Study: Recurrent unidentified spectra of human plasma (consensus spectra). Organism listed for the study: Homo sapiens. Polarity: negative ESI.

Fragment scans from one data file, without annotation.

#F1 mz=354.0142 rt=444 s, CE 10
{"data": [[218.9814, 40], [239.9022, 42], [286.9680, 37], [308.0083, 808], [309.0115, 88], [354.0136, 1000]]}

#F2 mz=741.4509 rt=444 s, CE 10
{"data": [[741.4497, 1000]]}

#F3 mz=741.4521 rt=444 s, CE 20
{"data": [[741.4510, 1000]]}

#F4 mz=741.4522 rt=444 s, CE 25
{"data": [[297.1461, 45], [357.2143, 22], [741.4509, 1000]]}

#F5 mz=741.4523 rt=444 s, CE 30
{"data": [[187.1095, 95], [297.1461, 212], [298.1492, 22], [339.2035, 5], [357.2149, 90], [382.2460, 28], [400.2569, 87], [467.2496, 27], [510.2932, 49], [553.3358, 22], [570.3615, 41], [741.4510, 1000]]}

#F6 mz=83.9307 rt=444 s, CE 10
{"data": [[81.0340, 6], [83.9306, 1000]]}

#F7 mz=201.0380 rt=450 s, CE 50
{"data": [[71.0135, 20], [87.0085, 26], [89.0243, 1000], [90.0273, 24], [99.9255, 62], [172.8856, 32]]}

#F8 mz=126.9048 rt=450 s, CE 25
{"data": [[83.9305, 8], [126.9047, 1000]]}

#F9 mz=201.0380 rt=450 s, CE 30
{"data": [[89.0243, 1000], [90.0277, 23], [172.8856, 41]]}

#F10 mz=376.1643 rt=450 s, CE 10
{"data": [[304.8316, 13], [307.8555, 17], [308.8411, 7], [308.9150, 25], [340.1873, 6], [376.1637, 1000]]}

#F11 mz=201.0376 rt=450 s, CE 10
{"data": [[89.0239, 1000], [90.0273, 22], [110.9694, 42], [201.0373, 822]]}

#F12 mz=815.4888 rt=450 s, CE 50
{"data": [[81.0357, 127], [83.0514, 837], [126.0572, 65], [143.1200, 205], [151.0888, 84], [168.1152, 61], [169.0993, 245], [170.0832, 90], [187.1098, 1000], [213.0890, 131], [297.1465, 216], [339.2046, 71], [357.2151, 245], [474.2937, 105]]}

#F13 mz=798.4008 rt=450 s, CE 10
{"data": [[798.3991, 1000]]}

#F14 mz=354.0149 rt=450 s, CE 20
{"data": [[218.9819, 53], [224.0562, 43], [239.9031, 31], [264.0189, 32], [282.0299, 23], [285.1464, 25], [308.0088, 1000], [309.0122, 103], [354.0143, 27]]}

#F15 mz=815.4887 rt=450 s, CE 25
{"data": [[187.1092, 10], [297.1463, 47], [357.2147, 21], [467.2517, 9], [474.2935, 14], [815.4876, 1000]]}

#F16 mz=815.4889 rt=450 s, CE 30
{"data": [[83.0512, 18], [187.1097, 70], [297.1463, 221], [298.1499, 21], [339.2043, 16], [357.2151, 126], [456.2831, 12], [467.2510, 49], [474.2938, 86], [475.2973, 15], [584.3297, 29], [627.3739, 24], [644.3979, 33], [815.4878, 1000]]}

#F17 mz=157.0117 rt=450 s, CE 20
{"data": [[89.0242, 1000], [99.9255, 23]]}

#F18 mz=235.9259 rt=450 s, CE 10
{"data": [[101.9406, 309], [145.9303, 1000], [166.9238, 30], [190.9279, 22], [235.9256, 161]]}

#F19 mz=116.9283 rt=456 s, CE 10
{"data": [[71.0499, 8], [99.9255, 6], [116.9282, 1000]]}

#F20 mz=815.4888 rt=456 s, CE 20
{"data": [[815.4875, 1000]]}

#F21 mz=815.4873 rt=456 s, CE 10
{"data": [[815.4863, 1000]]}

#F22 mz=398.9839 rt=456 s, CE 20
{"data": [[112.9856, 31], [174.9559, 27], [194.9243, 42], [218.9823, 436], [262.9369, 23], [263.0085, 1000], [264.0122, 48], [286.9702, 27], [326.8868, 28], [330.8388, 53], [330.9954, 75]]}

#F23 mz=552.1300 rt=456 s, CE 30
{"data": [[85.0286, 93], [95.0127, 66], [113.0236, 506], [174.9552, 67], [175.0240, 188], [194.9858, 57], [210.0097, 1000], [211.0123, 60], [302.9343, 108], [320.9445, 116], [348.9404, 89], [370.9214, 71], [386.0418, 621], [387.0448, 77]]}

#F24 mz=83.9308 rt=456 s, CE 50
{"data": [[58.9019, 6], [61.9066, 6], [66.9588, 26], [68.0009, 48], [83.9305, 1000]]}

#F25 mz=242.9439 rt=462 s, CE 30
{"data": [[83.9307, 22], [88.9878, 21], [118.9663, 63], [146.9612, 1000], [147.9643, 26], [173.9259, 36], [174.9561, 263]]}

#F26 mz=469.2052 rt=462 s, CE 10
{"data": [[337.1506, 9], [451.1935, 6], [469.2041, 1000]]}

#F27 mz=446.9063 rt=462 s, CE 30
{"data": [[146.9610, 30], [174.9563, 1000], [175.9592, 24], [231.9675, 24], [242.9438, 100], [310.8703, 78]]}

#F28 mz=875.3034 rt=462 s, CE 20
{"data": [[87.0085, 32], [169.0115, 192], [210.0381, 322], [229.0327, 111], [308.0983, 32], [312.0700, 54], [330.0804, 1000], [331.0838, 51], [402.1006, 27], [444.1119, 40], [470.1513, 37], [492.1328, 76]]}

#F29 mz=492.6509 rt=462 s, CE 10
{"data": [[63.9684, 163], [74.0948, 139], [126.0783, 153], [127.9383, 156], [128.9217, 133], [190.8988, 152], [196.0685, 154], [225.8439, 156], [244.2941, 134], [355.2276, 168], [385.2535, 161], [459.4763, 149], [470.6683, 146], [483.1487, 1000]]}

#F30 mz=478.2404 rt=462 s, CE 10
{"data": [[340.1871, 1000], [341.1906, 128], [358.1977, 275], [359.2007, 36], [432.2342, 245], [433.2371, 44], [478.2395, 267]]}

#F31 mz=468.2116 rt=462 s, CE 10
{"data": [[468.2107, 1000]]}

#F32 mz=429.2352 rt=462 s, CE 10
{"data": [[178.2344, 13], [429.2345, 1000]]}

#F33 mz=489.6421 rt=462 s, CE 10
{"data": [[51.0215, 1000], [74.0821, 892], [202.0377, 904], [220.0430, 845], [259.7303, 858], [281.2444, 954], [286.9162, 915], [310.2000, 876], [345.7594, 925], [370.0580, 876], [373.7981, 899], [376.1819, 933], [431.4042, 902], [470.7511, 902]]}

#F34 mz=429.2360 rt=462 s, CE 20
{"data": [[160.9177, 8], [429.2352, 1000]]}

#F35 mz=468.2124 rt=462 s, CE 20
{"data": [[340.1883, 102], [341.1906, 9], [358.1724, 7], [358.1984, 164], [359.2027, 17], [378.8873, 16], [468.2116, 1000]]}

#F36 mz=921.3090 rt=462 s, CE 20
{"data": [[87.0084, 22], [169.0115, 115], [210.0381, 182], [229.0326, 94], [308.0984, 22], [312.0689, 33], [330.0803, 1000], [331.0838, 56], [402.1020, 41], [444.1129, 34], [470.1519, 28], [492.1330, 144]]}

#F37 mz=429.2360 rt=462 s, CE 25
{"data": [[160.9178, 9], [258.1461, 25], [368.1823, 19], [401.2401, 14], [429.2353, 1000]]}

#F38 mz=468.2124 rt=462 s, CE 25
{"data": [[112.9858, 22], [240.1354, 27], [306.9000, 28], [340.1880, 320], [341.1906, 39], [358.1986, 721], [359.2010, 100], [378.8888, 27], [468.2117, 1000]]}

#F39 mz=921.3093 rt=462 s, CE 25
{"data": [[87.0085, 107], [169.0115, 372], [199.0220, 28], [210.0381, 773], [223.0219, 41], [229.0328, 154], [290.0874, 114], [308.0980, 57], [312.0699, 85], [330.0803, 1000], [331.0833, 55], [372.0911, 29], [444.1116, 35], [470.1519, 44]]}

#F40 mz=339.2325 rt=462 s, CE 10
{"data": [[174.9549, 10], [202.9636, 6], [203.0131, 15], [209.9258, 11], [270.9911, 7], [292.9049, 26], [292.9732, 12], [294.8655, 16], [310.9155, 29], [316.9266, 14], [339.2317, 1000]]}

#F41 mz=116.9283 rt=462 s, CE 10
{"data": [[73.0293, 9], [74.0244, 5], [99.9256, 7], [116.9282, 1000]]}

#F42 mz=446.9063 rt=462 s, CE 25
{"data": [[174.9563, 1000], [231.9672, 28], [242.9436, 310], [252.9796, 27], [310.8711, 106]]}

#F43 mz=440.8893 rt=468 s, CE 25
{"data": [[101.9403, 26], [145.9303, 69], [174.9557, 894], [231.9668, 34], [235.9256, 71], [237.9232, 103], [255.9337, 32], [278.9038, 29], [304.9136, 1000], [305.9164, 51], [310.8700, 53]]}

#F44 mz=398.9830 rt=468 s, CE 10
{"data": [[194.9232, 36], [218.9813, 187], [263.0075, 617], [264.0108, 33], [286.9689, 195], [330.8385, 75], [330.9948, 1000], [331.9985, 49], [398.9813, 100]]}

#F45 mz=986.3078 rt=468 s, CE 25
{"data": [[283.1416, 116], [358.0636, 92], [376.0740, 80], [397.1840, 272], [451.1084, 88], [455.0800, 99], [456.0625, 73], [473.0901, 1000], [474.0935, 101], [512.2112, 173], [570.1061, 476], [588.1166, 150], [609.2265, 224], [653.1906, 96]]}

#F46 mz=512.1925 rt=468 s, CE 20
{"data": [[432.2352, 76], [433.2370, 11], [512.1917, 1000]]}

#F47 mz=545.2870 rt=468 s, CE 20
{"data": [[509.3091, 122], [510.3120, 11], [545.2855, 1000]]}

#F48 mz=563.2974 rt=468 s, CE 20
{"data": [[527.3196, 217], [528.3219, 38], [563.2962, 1000]]}

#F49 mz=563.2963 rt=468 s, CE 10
{"data": [[563.2951, 1000]]}

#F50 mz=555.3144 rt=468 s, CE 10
{"data": [[509.3082, 1000], [510.3115, 190], [555.3135, 746]]}

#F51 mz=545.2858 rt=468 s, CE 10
{"data": [[545.2846, 1000]]}

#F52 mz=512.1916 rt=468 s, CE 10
{"data": [[511.3146, 7], [512.1907, 1000]]}

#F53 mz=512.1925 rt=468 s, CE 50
{"data": [[83.0508, 473], [96.9607, 654], [100.0773, 91], [261.1458, 64], [268.1671, 206], [286.1775, 264], [304.1881, 1000], [305.1916, 100], [358.1986, 102], [384.2138, 65], [396.2142, 81], [414.2245, 196], [432.2351, 867], [433.2382, 142]]}

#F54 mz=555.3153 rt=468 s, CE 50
{"data": [[83.0509, 749], [85.0414, 230], [126.0566, 356], [151.0883, 178], [168.1148, 134], [169.0987, 686], [212.1410, 133], [229.1672, 193], [253.1561, 170], [255.1465, 487], [338.2205, 158], [339.2041, 1000], [340.2075, 131], [382.2463, 265]]}

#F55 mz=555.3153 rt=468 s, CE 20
{"data": [[509.3090, 1000], [510.3122, 192]]}

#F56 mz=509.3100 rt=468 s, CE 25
{"data": [[174.9561, 30], [255.1461, 16], [304.9143, 135], [339.2038, 114], [340.2067, 13], [425.2512, 34], [491.2974, 12], [509.3091, 1000]]}

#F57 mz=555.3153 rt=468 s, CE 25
{"data": [[339.2048, 23], [509.3089, 1000], [510.3121, 204]]}

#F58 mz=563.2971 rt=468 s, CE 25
{"data": [[509.3089, 109], [510.3111, 21], [527.3195, 901], [528.3228, 181], [563.2962, 1000]]}

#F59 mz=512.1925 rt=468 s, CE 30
{"data": [[96.9606, 75], [432.2351, 1000], [433.2385, 173], [512.1917, 760]]}

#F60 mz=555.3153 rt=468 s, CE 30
{"data": [[339.2040, 125], [425.2520, 46], [509.3091, 1000], [510.3124, 222]]}
